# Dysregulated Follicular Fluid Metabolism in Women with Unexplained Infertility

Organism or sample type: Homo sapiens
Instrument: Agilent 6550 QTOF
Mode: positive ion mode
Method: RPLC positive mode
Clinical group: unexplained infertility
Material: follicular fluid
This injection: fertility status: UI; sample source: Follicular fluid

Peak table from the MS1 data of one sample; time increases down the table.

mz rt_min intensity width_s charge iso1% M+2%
274.2694 16.70 1.1e4 281 1 22 -
311.1801 16.70 9.9e3 37 1 21 -
383.3936 16.70 9.4e3 20 1 31 -
356.2371 16.70 8.3e3 37 1 28 -
251.1234 16.70 7.8e3 83 - - -
627.5251 16.70 4.8e3 14 - - -
114.0893 16.70 4.6e3 31 - - -
299.1347 16.70 3.6e3 204 - - -
406.2370 16.70 3.3e3 44 - - -
452.3873 16.70 3.2e3 247 - - -
483.6399 16.70 3.1e3 19 3 81 -
358.3257 16.70 3.0e3 24 - - -
235.1662 16.70 3.0e3 32 - - -
584.2528 16.70 2.9e3 24 3 107 -
279.1544 16.70 2.8e3 36 - - -
135.0777 16.70 2.6e3 67 - - -
321.3100 16.70 2.6e3 20 - - -
909.5319 16.70 2.6e3 14 - - -
193.1187 16.70 2.6e3 51 - - -
578.0315 16.70 2.6e3 19 3 114 -
448.2980 16.70 2.5e3 39 - - -
586.2635 16.70 2.5e3 15 - - -
293.1700 16.70 2.5e3 31 - - -
296.1817 16.70 2.4e3 32 - - -
576.3627 16.70 2.4e3 14 - - -
284.2895 16.70 2.2e3 52 - - -
167.0681 16.70 2.1e3 51 - - -
381.2007 16.70 2.1e3 23 - - -
255.1175 16.70 2.1e3 35 - - -
302.3000 16.70 2.1e3 274 - - -
583.2468 16.70 1.9e3 160 - - -
179.1032 16.70 1.8e3 75 - - -
392.2219 16.70 1.7e3 47 - - -
205.1186 16.70 1.6e3 40 - - -
295.1848 16.70 1.3e3 40 - - -
429.3109 16.70 1.3e3 32 - - -
733.1438 16.70 1.3e3 23 - - -
794.5947 16.74 2.1e4 19 1 49 -
729.5802 16.74 1.7e4 22 1 47 -
766.5639 16.74 1.6e4 19 1 50 -
796.6082 16.74 1.3e4 19 - - -
757.6112 16.74 1.1e4 19 - - -
742.5642 16.74 9.7e3 22 1 52 -
770.5923 16.74 9.4e3 19 - - -
744.5784 16.74 9.2e3 19 1 47 -
756.5430 16.74 7.7e3 22 1 41 -
732.5432 16.74 5.9e3 22 1 41 -
790.6093 16.74 4.8e3 19 - - -
793.5818 16.74 4.8e3 19 - - -
773.6364 16.74 4.4e3 19 - - -
408.3617 16.74 4.0e3 132 - - -
362.2271 16.74 3.5e3 31 - - -
689.5491 16.74 3.5e3 22 - - -
364.3369 16.74 3.2e3 20 - - -
718.5669 16.74 2.5e3 16 - - -
730.5300 16.74 2.4e3 16 - - -
940.5358 16.74 2.3e3 16 - - -
848.4544 16.74 1.6e3 29 - - -
301.1366 16.74 1.3e3 49 - - -
370.2887 16.74 1.3e3 15 - - -
966.4595 16.82 1.9e4 19 1 45 51
964.4568 16.82 1.5e4 19 1 56 -
992.4787 16.82 1.2e4 19 1 47 71
990.4612 16.82 1.1e4 19 1 46 -
988.4557 16.82 9.0e3 19 1 40 -
675.5335 16.82 7.9e3 19 1 36 -
725.5460 16.82 6.2e3 262 1 48 26
911.4566 16.82 6.0e3 19 1 42 48
909.4542 16.82 4.6e3 19 - - -
883.4236 16.82 4.1e3 15 - - -
830.4282 16.82 3.5e3 15 - - -
885.4277 16.82 3.1e3 15 - - -
952.4479 16.82 2.3e3 15 - - -
112.9975 16.82 2.0e3 29 - - -
398.7567 16.82 1.9e3 22 - - -
462.2902 16.82 1.7e3 97 - - -
233.1123 16.82 1.3e3 51 - - -
506.3504 16.90 6.0e3 18 - - -
828.4271 16.90 5.6e3 19 - - -
502.3209 16.90 4.0e3 25 - - -
536.3431 16.90 2.5e3 16 - - -
552.3933 16.90 2.2e3 16 - - -
256.2956 16.90 1.9e3 16 - - -
453.2115 16.90 1.7e3 18 - - -
494.3166 16.95 2.4e4 27 1 27 -
542.3145 16.95 2.3e4 22 1 30 -
482.3527 16.95 1.8e4 22 1 25 -
480.3374 16.95 1.6e4 22 1 25 -
730.2553 16.95 1.6e4 22 - - -
478.3216 16.95 1.5e4 22 1 29 -
508.3680 16.95 1.3e4 22 1 31 -
732.2565 16.95 1.2e4 22 - - -
706.2248 16.95 1.2e4 18 1 29 -
510.3484 16.95 1.2e4 22 1 23 -
468.3011 16.95 1.2e4 27 1 26 -
728.2348 16.95 1.2e4 18 1 31 -
184.0700 16.95 1.2e4 29 - - -
613.2492 16.95 1.1e4 22 1 47 39
726.2294 16.95 1.0e4 18 1 33 -
267.6432 16.95 9.9e3 22 2 37 -
570.2551 16.95 8.6e3 27 - - -
609.2198 16.95 7.9e3 18 1 50 -
566.3142 16.95 6.8e3 22 1 37 -
611.2312 16.95 6.2e3 18 1 47 -
482.3165 16.95 5.7e3 25 1 27 -
576.2708 16.95 5.5e3 22 - - -
580.2839 16.95 5.4e3 22 - - -
534.2886 16.95 4.7e3 18 - - -
621.1955 16.95 4.6e3 18 - - -
688.2148 16.95 4.6e3 18 - - -
690.2128 16.95 4.2e3 18 - - -
666.2545 16.95 4.1e3 18 - - -
734.2561 16.95 4.0e3 18 - - -
279.6428 16.95 4.0e3 17 - - -
296.6633 16.95 3.9e3 17 - - -
572.3604 16.95 3.8e3 25 - - -
633.2186 16.95 3.5e3 18 - - -
750.2280 16.95 3.5e3 18 - - -
572.2527 16.95 3.5e3 22 - - -
281.6583 16.95 3.4e3 18 - - -
598.2835 16.95 3.3e3 25 - - -
752.2293 16.95 3.1e3 18 - - -
634.2266 16.95 3.1e3 18 - - -
700.2307 16.95 2.9e3 18 - - -
459.2407 16.95 2.9e3 18 - - -
623.1933 16.95 2.9e3 18 - - -
668.2513 16.95 2.8e3 18 - - -
202.0381 16.95 2.8e3 79 - - -
594.2536 16.95 2.8e3 22 - - -
628.2131 16.95 2.7e3 18 - - -
504.3362 16.95 2.7e3 29 - - -
583.2272 16.95 2.5e3 18 - - -
223.1292 16.95 2.3e3 54 - - -
590.3112 16.95 2.3e3 18 - - -
578.2715 16.95 2.2e3 18 - - -
600.2768 16.95 2.2e3 17 - - -
452.2056 16.95 2.1e3 22 - - -
645.1907 16.95 2.0e3 18 - - -
512.3318 16.95 2.0e3 18 - - -
516.3038 16.95 1.7e3 13 - - -
127.9767 16.95 1.6e3 125 - - -
316.2066 16.95 1.3e3 26 - - -
141.9559 17.01 4.9e3 106 - - -
148.9423 17.01 4.6e3 90 - - -
189.9682 17.01 4.0e3 87 - - -
172.9532 17.01 2.1e3 63 - - -
127.0969 17.01 1.9e3 21 - - -
206.9834 17.01 1.9e3 98 - - -
191.9654 17.01 1.6e3 53 - - -
564.3054 17.01 1.4e3 21 - - -
333.0990 17.01 1.4e3 31 - - -
202.1767 17.01 1.3e3 31 - - -
102.0898 17.01 1.1e3 42 - - -
131.9270 17.12 3.0e3 97 - - -
239.1014 17.12 2.0e3 31 - - -
150.9396 17.12 1.8e3 91 - - -
144.9932 17.12 1.8e3 105 - - -
487.0840 17.12 1.7e3 26 - - -
188.0650 17.12 1.5e3 62 - - -
201.0975 17.12 1.2e3 45 - - -
133.9250 17.12 1.2e3 84 - - -
208.1302 17.12 1.2e3 36 - - -
154.0832 17.12 1.1e3 65 - - -
175.1141 17.12 1.0e3 45 - - -
152.0536 17.19 7.0e3 34 - - -
194.1141 17.19 5.8e3 36 - - -
141.9800 17.19 1.8e3 54 - - -
159.9680 17.19 1.7e3 137 - - -
146.9916 17.19 1.6e3 51 - - -
308.7568 17.19 1.4e3 24 - - -
250.7989 17.19 1.4e3 21 - - -
366.7149 17.19 1.3e3 19 - - -
243.1786 17.19 1.1e3 28 - - -
190.8443 17.19 1.1e3 35 - - -
310.7563 17.19 9.9e2 19 - - -
217.1661 17.19 9.2e2 26 - - -
178.1189 17.19 8.0e2 30 - - -
166.0826 17.19 7.0e2 58 - - -
267.0802 17.19 6.9e2 21 - - -
144.0991 17.25 6.1e3 43 - - -
114.9819 17.25 1.5e3 126 - - -
132.0991 17.25 1.4e3 24 - - -
173.0744 17.25 1.0e3 41 - - -
195.1330 17.25 9.4e2 70 - - -
185.0248 17.25 8.7e2 35 - - -
193.0458 17.25 7.8e2 45 - - -
165.1240 17.25 7.2e2 64 - - -
235.0004 17.25 6.0e2 41 - - -
113.1052 17.33 2.8e3 40 - - -
127.0711 17.33 1.1e3 120 - - -
165.0504 17.33 9.0e2 58 - - -
184.9846 17.33 6.0e2 60 - - -
214.0726 17.33 5.4e2 21 - - -
134.8840 17.33 5.1e2 21 - - -
160.0521 17.41 1.3e4 33 - - -
172.0035 17.41 4.2e3 167 - - -
189.0314 17.41 3.0e3 37 - - -
177.0475 17.41 3.0e3 16 - - -
221.0732 17.41 2.3e3 34 - - -
141.0503 17.41 1.5e3 95 - - -
128.9972 17.41 1.4e3 116 - - -
205.0785 17.41 1.2e3 36 - - -
144.9796 17.41 1.2e3 60 - - -
136.9921 17.41 1.1e3 21 - - -
145.0325 17.41 9.6e2 33 - - -
123.0023 17.41 9.6e2 22 - - -
169.0485 17.41 9.4e2 116 - - -
326.9121 17.41 6.8e2 46 - - -
235.0699 17.41 6.6e2 26 - - -
146.9765 17.41 6.2e2 93 - - -
121.0058 17.41 6.1e2 41 - - -
280.9067 17.41 5.5e2 61 - - -
248.9352 17.41 5.3e2 22 - - -
103.0528 17.41 5.1e2 41 - - -
275.9759 17.41 4.7e2 49 - - -
286.9270 17.41 4.1e2 30 - - -
119.0259 17.47 2.4e4 32 1 5 63
162.0475 17.47 1.3e4 30 - - -
163.0334 17.47 1.3e4 32 1 12 -
181.0590 17.47 8.7e3 40 - - -
180.0630 17.47 8.4e3 37 - - -
175.0149 17.47 6.8e3 32 - - -
209.0731 17.47 5.5e3 32 1 10 13
197.0281 17.47 5.4e3 33 - - -
161.0368 17.47 4.9e3 32 - - -
193.0780 17.47 3.9e3 30 - - -
117.0469 17.47 3.7e3 30 - - -
211.0174 17.47 3.1e3 40 - - -
147.0205 17.47 3.0e3 30 - - -
191.0825 17.47 3.0e3 27 - - -
195.0325 17.47 2.8e3 34 - - -
207.0768 17.47 2.7e3 32 - - -
221.1092 17.47 2.6e3 30 - - -
213.0138 17.47 2.4e3 37 - - -
133.0411 17.47 2.1e3 37 - - -
219.0936 17.47 2.0e3 36 - - -
175.0874 17.47 1.9e3 33 - - -
207.0575 17.47 1.5e3 34 - - -
219.1120 17.47 1.5e3 28 - - -
139.0340 17.47 1.4e3 41 - - -
250.9780 17.47 1.4e3 32 - - -
204.0594 17.47 1.4e3 32 - - -
111.9820 17.47 1.4e3 116 - - -
101.0167 17.47 1.3e3 27 - - -
159.0570 17.47 1.2e3 32 - - -
182.0589 17.47 1.1e3 35 - - -
256.0429 17.47 1.0e3 41 - - -
114.0526 17.47 1.0e3 48 - - -
328.9538 17.47 1.0e3 90 - - -
378.9351 17.47 8.5e2 116 - - -
220.0894 17.47 8.5e2 35 - - -
181.9839 17.47 8.4e2 68 - - -
270.9132 17.47 7.4e2 77 - - -
248.9805 17.47 7.0e2 30 - - -
285.0539 17.47 6.8e2 27 - - -
319.0121 17.47 6.4e2 27 - - -
418.9009 17.47 6.0e2 35 - - -
274.0063 17.47 5.9e2 41 - - -
284.9267 17.47 5.6e2 54 - - -
183.0987 17.47 4.6e2 54 - - -
246.9390 17.47 4.6e2 16 - - -
280.2585 17.47 4.5e2 46 - - -
198.9979 17.54 2.5e4 50 - - -
197.0020 17.54 1.8e4 44 - - -
255.0433 17.54 5.5e3 46 - - -
258.0387 17.54 4.0e3 35 - - -
240.0243 17.54 3.1e3 41 - - -
214.9682 17.54 2.8e3 41 - - -
239.0472 17.54 2.8e3 49 - - -
161.0505 17.54 2.6e3 41 - - -
198.0020 17.54 2.4e3 50 - - -
238.0287 17.54 2.2e3 44 - - -
178.0220 17.54 1.5e3 35 - - -
229.0075 17.54 1.4e3 50 - - -
161.0696 17.54 1.4e3 36 - - -
179.9872 17.54 1.4e3 27 - - -
156.9760 17.54 1.3e3 88 - - -
173.0095 17.54 1.3e3 159 - - -
102.0113 17.54 1.2e3 27 - - -
192.9349 17.54 1.1e3 41 - - -
275.0056 17.54 9.5e2 49 - - -
138.9885 17.54 8.8e2 32 - - -
238.9898 17.54 8.3e2 27 - - -
129.0536 17.54 8.2e2 27 - - -
215.0873 17.54 8.1e2 243 - - -
360.9303 17.54 8.1e2 27 - - -
159.0759 17.54 6.8e2 41 - - -
242.9195 17.54 6.4e2 36 - - -
123.0165 17.54 6.3e2 46 - - -
132.1180 17.54 5.8e2 65 - - -
392.9476 17.54 5.8e2 72 - - -
298.9179 17.54 5.0e2 28 - - -
266.9472 17.54 4.0e2 25 - - -
334.9117 17.54 3.8e2 13 - - -
257.0395 17.60 1.7e4 45 - - -
199.9970 17.60 5.9e3 85 - - -
276.9742 17.60 3.1e3 117 - - -
259.0509 17.60 2.6e3 55 - - -
376.8937 17.60 2.0e3 64 1 24 24
200.9978 17.60 1.9e3 56 - - -
237.0329 17.60 1.9e3 64 - - -
273.0092 17.60 1.9e3 35 - - -
155.9720 17.60 1.7e3 126 - - -
287.0490 17.60 1.6e3 55 - - -
137.0353 17.60 1.5e3 41 - - -
316.9662 17.60 1.2e3 96 - - -
329.0252 17.60 1.1e3 45 - - -
300.9600 17.60 1.1e3 27 - - -
158.0730 17.60 1.1e3 26 - - -
335.0343 17.60 8.8e2 33 - - -
111.9664 17.60 8.8e2 54 - - -
146.0574 17.60 8.4e2 48 - - -
258.9647 17.60 8.1e2 36 - - -
136.0378 17.60 7.6e2 49 - - -
231.0252 17.60 7.4e2 30 - - -
147.9806 17.60 7.3e2 119 - - -
223.0878 17.60 6.8e2 33 - - -
420.8574 17.60 6.6e2 27 - - -
157.9722 17.60 6.4e2 38 - - -
370.8762 17.60 6.1e2 43 - - -
317.9623 17.60 6.0e2 37 - - -
142.9602 17.60 5.8e2 53 - - -
104.0070 17.60 4.9e2 25 - - -
302.9547 17.60 4.7e2 34 - - -
139.9609 17.60 4.5e2 53 - - -
239.0275 17.62 2.5e3 49 - - -
217.0115 17.62 2.1e3 111 - - -
172.9859 17.62 1.9e3 99 - - -
274.9790 17.62 1.5e3 93 - - -
189.0173 17.62 1.3e3 63 - - -
216.9661 17.62 1.2e3 45 - - -
333.0214 17.62 1.2e3 54 - - -
174.0692 17.62 1.1e3 85 - - -
103.9535 17.62 9.2e2 54 - - -
271.0549 17.62 8.9e2 28 - - -
317.2404 17.62 7.6e2 38 - - -
214.0123 17.62 7.4e2 150 - - -
114.9638 17.62 6.3e2 128 - - -
205.0392 17.62 5.1e2 16 - - -
357.0556 17.62 4.6e2 13 - - -
271.0727 17.62 4.6e2 29 - - -
334.9443 17.62 3.7e2 29 - - -
147.0525 17.70 1.4e3 34 - - -
186.9990 17.70 1.4e3 91 - - -
199.0854 17.70 1.0e3 113 - - -
277.9727 17.70 9.7e2 67 - - -
120.0468 17.70 9.3e2 36 - - -
227.0126 17.70 8.7e2 35 - - -
269.0582 17.70 7.0e2 27 - - -
256.9681 17.70 6.8e2 36 - - -
434.8518 17.70 6.2e2 148 - - -
157.0965 17.70 5.3e2 125 - - -
224.9958 17.70 5.0e2 16 - - -
215.9679 17.70 4.4e2 21 - - -
214.0479 17.70 4.4e2 34 - - -
317.0071 17.75 1.6e3 82 - - -
165.0624 17.75 8.3e2 58 - - -
320.8944 17.75 7.7e2 35 - - -
278.9685 17.75 7.7e2 13 - - -
215.0147 17.75 7.0e2 44 - - -
521.5048 17.75 5.6e2 77 - - -
237.0624 17.75 5.0e2 10 - - -
185.9949 17.75 4.8e2 39 - - -
129.5503 17.75 4.6e2 19 - - -
253.0628 17.75 4.6e2 27 - - -
281.0875 17.75 3.8e2 31 - - -
486.7943 17.75 3.6e2 33 - - -
174.0523 17.79 1.0e3 37 - - -
258.9250 17.79 9.1e2 39 - - -
125.0672 17.79 7.7e2 18 - - -
143.0799 17.79 7.3e2 138 - - -
182.0752 17.79 5.9e2 28 - - -
219.0192 17.79 5.8e2 105 - - -
334.0182 17.79 5.1e2 51 - - -
185.1264 17.79 4.2e2 34 - - -
149.1296 17.79 3.5e2 16 - - -
161.9948 17.79 3.5e2 16 - - -
211.1303 17.79 3.4e2 25 - - -
114.0619 17.81 9.0e2 85 - - -
128.9812 17.81 8.3e2 54 - - -
297.9942 17.81 5.3e2 33 - - -
150.0885 17.81 4.8e2 38 - - -
360.9278 17.86 5.7e2 20 - - -
227.0725 17.86 5.5e2 59 - - -
170.0462 17.92 9.7e2 116 - - -
141.0360 17.92 9.4e2 33 - - -
128.9592 17.92 5.4e2 48 - - -
370.3478 17.92 3.6e2 12 - - -
183.0709 17.92 3.3e2 19 - - -
123.0418 17.98 1.6e3 188 - - -
128.9484 17.98 1.1e3 99 - - -
193.0432 17.98 7.9e2 68 - - -
100.0489 17.98 6.0e2 20 - - -
368.7127 17.98 4.4e2 33 - - -
190.0386 17.98 4.3e2 36 - - -
334.9070 17.98 4.3e2 23 - - -
125.9668 17.98 3.7e2 26 - - -
131.9807 18.01 7.6e2 72 - - -
189.0654 18.01 6.9e2 142 - - -
199.9738 18.01 6.2e2 63 - - -
